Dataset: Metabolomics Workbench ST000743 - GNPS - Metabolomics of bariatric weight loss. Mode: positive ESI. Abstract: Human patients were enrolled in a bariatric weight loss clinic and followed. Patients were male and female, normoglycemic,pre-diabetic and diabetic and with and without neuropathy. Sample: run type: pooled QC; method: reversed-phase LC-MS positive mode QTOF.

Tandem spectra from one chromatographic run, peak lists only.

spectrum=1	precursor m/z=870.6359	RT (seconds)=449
| m/e | intensity |
| --- | --- |
| 184.073 | 6 |
| 665.585 | 1 |
| 687.568 | 4 |
| 811.562 | 15 |
| 811.663 | 1 |
| 812.621 | 72 |
| 870.639 | 100 |

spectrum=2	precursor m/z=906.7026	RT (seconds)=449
| m/e | intensity |
| --- | --- |
| 184.073 | 8 |
| 762.593 | 1 |
| 788.617 | 4 |
| 848.653 | 100 |
| 906.701 | 22 |

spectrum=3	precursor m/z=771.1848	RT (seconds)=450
| m/e | intensity |
| --- | --- |
| 125.006 | 7 |
| 184.072 | 100 |
| 185.072 | 3 |
| 185.079 | 8 |

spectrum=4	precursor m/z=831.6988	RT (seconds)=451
| m/e | intensity |
| --- | --- |
| 184.073 | 18 |
| 185.075 | 1 |
| 773.654 | 23 |
| 813.680 | 1 |
| 829.041 | 1 |
| 831.690 | 100 |

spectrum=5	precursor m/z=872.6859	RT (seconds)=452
| m/e | intensity |
| --- | --- |
| 184.072 | 12 |
| 813.577 | 2 |
| 814.630 | 100 |

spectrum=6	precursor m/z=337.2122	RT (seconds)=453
| m/e | intensity |
| --- | --- |
| 59.062 | 100 |
| 59.088 | 2 |
| 69.073 | 3 |
| 81.072 | 2 |
| 95.082 | 3 |
| 107.082 | 2 |
| 121.105 | 2 |
| 133.099 | 1 |
| 137.146 | 1 |
| 161.131 | 3 |
| 263.232 | 3 |
| 279.098 | 7 |
| 337.215 | 48 |

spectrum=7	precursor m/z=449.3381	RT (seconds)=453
| m/e | intensity |
| --- | --- |
| 58.889 | 2 |
| 59.062 | 44 |
| 71.087 | 1 |
| 162.943 | 3 |
| 222.022 | 1 |
| 410.314 | 9 |
| 419.311 | 29 |
| 431.419 | 2 |
| 449.339 | 100 |

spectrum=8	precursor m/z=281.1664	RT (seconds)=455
| m/e | intensity |
| --- | --- |
| 93.033 | 1 |
| 94.038 | 2 |
| 121.032 | 6 |
| 122.033 | 3 |
| 123.036 | 3 |
| 149.023 | 50 |
| 150.026 | 85 |
| 151.028 | 100 |
| 205.075 | 2 |
| 205.089 | 5 |
| 206.090 | 9 |
| 207.090 | 22 |
| 281.165 | 28 |

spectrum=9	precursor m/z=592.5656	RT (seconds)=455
| m/e | intensity |
| --- | --- |
| 59.064 | 1 |
| 236.233 | 2 |
| 262.252 | 32 |
| 264.263 | 7 |
| 280.261 | 5 |
| 544.555 | 5 |
| 556.539 | 11 |
| 574.560 | 100 |
| 592.565 | 47 |

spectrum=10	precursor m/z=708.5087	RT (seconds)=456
| m/e | intensity |
| --- | --- |
| 262.159 | 1 |
| 383.140 | 1 |
| 439.207 | 3 |
| 495.265 | 9 |
| 551.331 | 11 |
| 607.390 | 22 |
| 663.452 | 46 |
| 663.514 | 1 |
| 667.249 | 1 |
| 708.511 | 100 |

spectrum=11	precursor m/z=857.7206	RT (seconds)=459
| m/e | intensity |
| --- | --- |
| 184.073 | 12 |
| 797.632 | 2 |
| 799.665 | 100 |
| 857.725 | 16 |

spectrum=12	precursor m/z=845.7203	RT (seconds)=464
| m/e | intensity |
| --- | --- |
| 184.073 | 15 |
| 787.592 | 1 |
| 787.668 | 100 |
| 845.718 | 20 |
